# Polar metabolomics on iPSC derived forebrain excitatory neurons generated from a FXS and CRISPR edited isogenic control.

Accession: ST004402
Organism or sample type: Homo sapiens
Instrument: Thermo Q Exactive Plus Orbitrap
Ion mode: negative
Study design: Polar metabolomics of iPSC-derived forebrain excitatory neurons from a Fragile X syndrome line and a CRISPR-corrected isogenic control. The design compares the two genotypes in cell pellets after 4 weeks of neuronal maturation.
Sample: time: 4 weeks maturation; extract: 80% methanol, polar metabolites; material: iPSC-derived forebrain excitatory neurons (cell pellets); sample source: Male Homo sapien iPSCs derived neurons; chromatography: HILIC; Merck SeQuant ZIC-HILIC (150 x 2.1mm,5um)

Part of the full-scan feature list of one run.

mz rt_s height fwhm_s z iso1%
223.039 424 3.6e4 23 - -
172.108 425 6.1e4 14 - -
455.188 426 6.2e4 10 1 15
173.957 428 5.6e4 17 - -
281.151 428 5.2e4 105 - -
238.081 430 1.9e5 16 - -
114.019 430 1.1e5 35 - -
260.063 430 5.3e4 14 - -
74.992 431 6.9e4 68 - -
167.107 431 4.3e4 23 - -
158.054 433 4.7e4 9 - -
120.995 433 3.6e4 20 - -
134.054 433 3.6e4 10 - -
112.050 433 3.4e4 30 - -
229.048 433 5.6e4 13 - -
174.041 434 3.6e4 13 - -
162.959 436 1.5e5 20 - -
80.010 436 4.0e4 14 - -
188.939 436 3.5e4 12 - -
158.126 436 3.5e4 22 - -
95.060 436 3.5e4 12 - -
90.970 437 2.3e5 87 - -
156.942 437 7.3e4 16 - -
71.012 437 4.4e4 22 - -
174.954 437 3.5e4 17 - -
122.966 438 5.2e4 22 - -
90.932 438 4.8e4 20 - -
222.915 438 4.4e4 13 - -
180.957 438 4.2e4 14 - -
228.932 440 8.6e4 17 - -
262.908 440 3.4e4 12 - -
287.052 441 1.1e5 14 - -
136.032 441 8.4e4 13 - -
186.020 441 3.6e4 6 - -
249.016 443 5.1e4 7 - -
204.031 443 3.5e4 7 - -
351.067 443 3.4e4 6 - -
176.057 444 4.3e4 9 - -
187.081 444 3.6e4 9 - -
257.819 446 3.6e4 4 - -
221.997 447 1.7e5 10 1 2
94.003 447 9.8e4 7 - -
104.024 447 7.1e4 17 - -
76.003 447 5.9e4 12 - -
94.040 447 5.8e4 7 - -
197.021 447 4.8e4 10 - -
119.035 447 4.3e4 14 - -
292.910 447 4.2e4 7 - -
132.867 449 2.4e5 9 - -
217.030 449 1.6e5 13 - -
226.996 449 1.5e5 16 - -
168.835 449 1.4e5 17 - -
169.833 449 1.1e5 14 - -
117.020 449 1.1e5 10 - -
171.831 449 6.0e4 6 - -
149.054 449 5.5e4 9 - -
132.039 449 5.4e4 32 - -
137.046 449 5.1e4 9 - -
212.057 449 4.3e4 6 - -
144.019 449 4.3e4 16 - -
166.034 449 4.3e4 17 - -
180.077 449 4.3e4 17 - -
187.073 449 4.2e4 22 - -
177.041 449 4.2e4 22 - -
98.035 449 4.2e4 9 - -
187.098 449 4.1e4 20 - -
117.045 449 4.0e4 9 - -
207.088 449 3.7e4 10 - -
195.067 449 3.7e4 22 - -
167.020 450 7.5e4 9 - -
254.882 450 6.1e4 11 - -
119.946 450 6.1e4 19 - -
94.037 450 4.0e4 27 - -
212.883 451 7.7e4 13 - -
228.993 451 5.9e4 13 - -
174.828 451 5.4e4 10 - -
185.154 451 4.5e4 26 - -
216.036 451 3.8e4 10 - -
111.008 451 3.5e4 6 - -
220.146 451 3.4e4 4 - -
417.180 453 8.1e4 16 - -
252.884 453 6.5e4 9 - -
236.105 453 5.5e4 12 - -
329.153 453 5.1e4 9 1 12
173.008 453 4.3e4 16 - -
260.998 453 4.3e4 9 - -
209.934 454 2.2e5 12 - -
311.912 454 1.1e5 12 - -
211.931 454 9.2e4 9 - -
283.977 454 5.9e4 9 - -
406.903 454 5.7e4 11 - -
257.925 454 5.6e4 17 - -
144.865 454 5.6e4 26 - -
259.921 454 5.4e4 10 - -
84.019 454 5.1e4 13 - -
151.050 454 5.0e4 17 - -
137.046 454 4.9e4 7 - -
154.927 454 4.8e4 14 - -
262.996 454 4.6e4 10 - -
176.057 454 4.0e4 7 - -
149.035 454 3.7e4 7 - -
277.931 454 3.4e4 13 - -
311.045 455 1.0e5 9 - -
239.003 455 7.8e4 7 - -
293.055 456 1.1e5 9 1 10
117.020 456 6.6e4 7 - -
275.935 456 6.1e4 13 - -
289.070 456 6.1e4 9 - -
182.824 456 6.0e4 10 - -
293.935 456 5.7e4 8 - -
158.035 456 5.6e4 10 - -
169.051 456 5.5e4 16 - -
212.928 456 5.0e4 9 - -
107.037 456 4.9e4 9 - -
178.072 456 4.5e4 7 - -
217.072 456 4.4e4 7 - -
335.902 456 3.6e4 13 - -
168.933 456 3.5e4 6 - -
336.899 456 1.4e5 12 - -
253.086 456 1.2e5 12 1 7
224.020 456 9.8e4 9 - -
281.980 456 7.5e4 10 - -
329.923 456 7.2e4 11 - -
245.114 456 6.4e4 17 - -
378.152 456 5.9e4 9 1 15
295.932 456 5.3e4 7 - -
276.932 457 1.9e5 13 - -
110.975 457 1.7e5 13 - -
287.912 457 1.5e5 13 - -
251.107 457 1.2e5 11 - -
140.871 457 1.2e5 12 - -
138.923 457 6.0e4 10 - -
234.930 457 5.4e4 13 - -
289.909 457 5.1e4 13 - -
354.077 457 5.0e4 10 - -
107.048 457 5.0e4 7 - -
199.953 457 4.2e4 20 - -
274.094 457 3.6e4 10 - -
310.902 459 2.0e5 20 - -
295.097 459 2.0e5 10 1 13
364.889 459 1.9e5 19 1 20
154.946 459 1.3e5 25 - -
379.083 459 1.2e5 13 - -
234.921 459 1.2e5 22 - -
204.036 459 1.1e5 7 - -
110.925 459 7.2e4 25 - -
112.922 459 5.6e4 23 - -
210.842 459 5.3e4 22 - -
175.024 459 4.9e4 12 - -
275.963 459 4.8e4 9 - -
311.902 459 4.3e4 20 - -
74.961 459 4.2e4 20 - -
272.795 459 3.5e4 20 - -
259.985 459 1.5e5 8 1 8
363.023 459 1.3e5 12 1 11
418.113 459 3.9e4 12 1 15
233.924 460 1.8e5 23 - -
174.946 460 1.6e5 22 - -
248.054 460 1.5e5 21 - -
154.915 460 1.0e5 17 - -
150.886 460 8.4e4 29 - -
252.942 460 7.8e4 22 - -
200.806 460 7.7e4 25 - -
145.061 460 7.0e4 22 - -
157.907 460 5.5e4 20 - -
208.845 460 4.7e4 9 - -
82.960 460 4.5e4 16 - -
362.027 460 4.4e4 10 - -
156.912 460 4.3e4 10 - -
247.040 460 4.0e4 9 - -
154.880 460 3.7e4 10 - -
368.077 460 5.5e4 10 - -
284.049 462 1.8e5 13 - -
132.945 462 1.8e5 20 - -
292.892 462 1.7e5 19 - -
135.944 462 1.2e5 23 - -
177.859 462 5.9e4 26 - -
206.072 462 5.3e4 12 - -
137.939 462 5.2e4 20 - -
346.879 462 6.5e4 19 1 16
207.068 463 2.0e5 22 - -
370.869 463 1.3e5 17 1 27
346.891 463 1.2e5 18 1 11
366.886 463 7.9e4 20 - -
155.910 463 7.8e4 22 - -
220.101 463 6.4e4 17 - -
134.942 463 6.1e4 17 - -
204.825 463 4.9e4 15 - -
286.049 463 4.4e4 4 - -
267.035 463 3.4e4 12 - -
182.856 464 3.7e4 15 - -
286.880 466 1.2e5 16 - -
163.039 466 9.4e4 27 - -
155.035 466 7.6e4 6 - -
94.971 466 7.0e4 82 - -
200.057 466 5.4e4 6 - -
112.984 466 4.2e4 17 - -
135.067 467 5.8e4 6 - -
137.046 467 5.3e4 7 - -
193.073 467 5.2e4 7 - -
199.062 467 4.8e4 6 - -
146.054 467 4.8e4 9 - -
142.040 467 4.7e4 6 - -
191.093 467 4.6e4 6 - -
108.038 467 4.4e4 7 - -
177.041 467 4.3e4 7 - -
201.089 467 4.1e4 6 - -
135.019 467 4.1e4 7 - -
159.030 467 3.6e4 6 - -
247.061 467 3.6e4 19 - -
70.945 467 3.5e4 10 - -
119.060 467 3.4e4 6 - -
112.998 469 1.3e5 16 - -
94.003 469 8.6e4 6 - -
140.045 469 7.8e4 9 - -
178.858 469 7.6e4 26 - -
112.014 469 3.6e4 7 - -
430.836 469 3.5e4 17 1 40
288.877 469 7.8e4 14 - -
134.882 470 2.3e5 15 - -
196.065 470 2.0e5 20 - -
72.942 470 5.3e4 9 - -
345.080 470 5.0e4 8 - -
172.035 470 4.9e4 9 - -
150.860 470 4.5e4 7 - -
168.831 472 2.6e5 19 - -
102.018 472 1.8e5 20 - -
190.892 472 1.8e5 17 - -
176.056 472 1.5e5 10 - -
192.889 472 1.2e5 17 - -
197.957 472 9.4e4 23 - -
126.902 472 7.3e4 27 - -
262.784 472 5.2e4 16 - -
156.029 472 5.0e4 14 - -
264.781 472 4.5e4 5 - -
260.787 472 4.2e4 4 - -
254.939 472 3.7e4 23 - -
116.034 473 1.5e5 30 - -
268.801 473 1.4e5 20 - -
268.902 473 1.2e5 21 - -
105.018 473 1.1e5 33 - -
152.883 473 1.1e5 29 - -
270.798 473 1.0e5 19 - -
180.859 473 1.0e5 26 - -
175.996 473 9.3e4 10 - -
266.804 473 8.9e4 19 - -
211.931 473 7.7e4 6 - -
379.115 473 6.9e4 13 1 18
170.045 473 6.8e4 17 - -
174.860 473 6.3e4 25 - -
86.939 473 5.5e4 27 - -
270.899 473 4.2e4 22 - -
333.985 473 3.9e4 4 - -
227.951 473 1.1e5 7 - -
229.948 473 7.4e4 7 - -
290.088 475 2.6e5 14 1 14
152.871 475 2.5e5 30 - -
319.007 475 2.2e5 6 1 17
283.030 475 2.1e5 7 1 3
154.868 475 1.8e5 10 - -
209.934 475 1.6e5 7 - -
88.003 475 1.5e5 22 - -
220.048 475 1.5e5 23 - -
130.929 475 1.5e5 29 - -
245.924 475 1.4e5 6 - -
119.034 475 1.4e5 33 - -
158.081 475 1.4e5 26 - -
187.097 475 1.4e5 19 - -
247.920 475 1.3e5 6 - -
135.029 475 1.3e5 12 - -
118.045 475 1.1e5 7 - -
197.093 475 7.6e4 42 - -
326.065 475 7.4e4 13 1 9
282.033 475 6.6e4 6 - -
353.014 475 6.2e4 6 1 12
318.011 475 5.7e4 7 - -
163.024 475 5.7e4 10 - -
239.077 475 5.7e4 11 - -
209.947 475 5.5e4 7 - -
236.105 475 5.2e4 16 - -
222.024 475 5.0e4 9 - -
223.049 475 4.6e4 6 - -
170.081 475 4.5e4 37 - -
104.034 475 4.4e4 14 - -
180.066 475 4.0e4 7 - -
300.002 475 3.9e4 12 - -
179.859 475 3.6e4 15 - -
328.169 475 2.3e5 10 1 16
361.007 475 9.7e4 7 1 23
297.053 475 7.6e4 9 1 10
249.917 475 5.0e4 6 - -
370.988 475 4.3e4 10 - -
170.832 476 2.5e5 12 - -
275.054 476 2.4e5 9 1 10
87.007 476 2.3e5 42 - -
168.835 476 1.7e5 12 - -
136.891 476 1.7e5 13 - -
219.034 476 1.4e5 9 - -
172.829 476 1.3e5 12 - -
136.862 476 1.0e5 20 - -
169.833 476 9.4e4 7 - -
221.053 476 8.6e4 12 - -
191.019 476 7.8e4 10 - -
260.980 476 6.4e4 7 - -
72.992 476 5.5e4 23 - -
174.828 476 5.1e4 9 - -
118.008 476 4.9e4 9 - -
154.927 476 4.8e4 12 - -
220.083 476 4.7e4 4 - -
151.039 476 4.3e4 32 - -
201.113 476 3.9e4 12 - -
178.017 476 3.5e4 6 - -
426.950 476 3.4e4 7 - -
248.919 476 2.7e5 10 - -
250.916 476 5.2e4 7 - -
258.982 476 4.5e4 7 - -
192.066 478 2.6e5 36 - -
134.864 478 2.2e5 16 - -
226.996 478 1.6e5 13 - -
146.045 478 1.2e5 24 - -
210.945 478 1.1e5 12 - -
254.078 478 9.1e4 12 - -
369.121 478 7.7e4 9 1 12
417.180 478 7.0e4 11 1 19
368.992 478 6.2e4 7 - -
139.006 478 4.6e4 13 - -
313.030 478 4.5e4 9 - -
173.008 478 4.1e4 16 - -
160.006 478 4.1e4 6 - -
201.801 478 4.0e4 7 - -
351.883 478 3.9e4 7 - -
199.804 479 2.1e5 9 - -
295.055 479 1.8e5 10 1 17
118.053 479 1.4e5 19 - -
293.010 479 1.1e5 10 - -
300.130 479 1.1e5 15 - -
311.033 479 1.1e5 10 - -
238.108 479 6.6e4 27 - -
436.096 479 5.5e4 9 1 18
135.894 479 5.2e4 13 - -
228.993 479 4.8e4 13 - -
233.968 479 4.7e4 10 - -
329.153 479 4.6e4 9 - -
206.082 479 4.2e4 16 - -
452.073 479 4.1e4 11 - -
111.008 479 3.7e4 9 - -
261.068 479 3.5e4 12 - -
331.002 479 7.9e4 10 - -
295.007 479 4.1e4 10 - -
329.006 480 1.2e5 10 - -
245.095 480 9.6e4 10 - -
143.070 480 7.5e4 61 - -
119.946 480 6.2e4 10 - -
128.071 480 5.3e4 22 - -
265.148 480 4.7e4 16 - -
210.088 480 4.4e4 9 - -
330.003 481 8.4e4 10 - -
253.915 482 7.6e4 8 - -
305.104 482 6.9e4 16 - -
103.998 482 6.8e4 59 - -
99.007 482 6.5e4 49 - -
295.097 482 6.2e4 10 - -
251.918 482 5.8e4 9 - -
174.008 482 5.8e4 12 - -
177.040 482 4.9e4 10 - -
147.029 482 4.7e4 14 - -
193.072 482 4.6e4 7 - -
212.942 482 3.9e4 7 - -
119.043 482 3.4e4 9 - -
306.100 483 2.4e5 18 1 13
129.018 483 1.5e5 27 - -
119.047 483 9.8e4 14 - -
317.050 483 6.7e4 7 - -
293.029 483 5.8e4 10 - -
158.030 483 4.9e4 12 - -
207.081 483 4.5e4 9 - -
255.912 483 4.3e4 7 - -
394.115 484 5.1e4 9 1 12
412.088 484 4.0e4 9 - -
292.017 485 8.1e4 10 - -
281.073 485 6.4e4 9 - -
400.132 485 6.2e4 6 1 11
238.010 485 5.7e4 9 - -
157.086 485 5.6e4 56 - -
378.137 485 5.2e4 8 - -
299.118 486 2.3e5 14 1 19
203.028 486 2.1e5 12 - -
158.043 486 1.1e5 12 - -
140.071 486 6.5e4 37 - -
215.093 486 6.0e4 36 - -
146.965 486 6.0e4 23 - -
217.072 486 5.7e4 42 - -
375.154 488 5.6e4 7 - -
200.053 488 4.2e4 6 - -
412.143 488 4.1e4 9 - -
281.151 488 3.8e4 53 - -
329.139 488 3.8e4 10 - -
292.073 488 3.8e4 12 - -
256.096 489 1.4e5 11 - -
131.090 489 1.4e5 111 - -
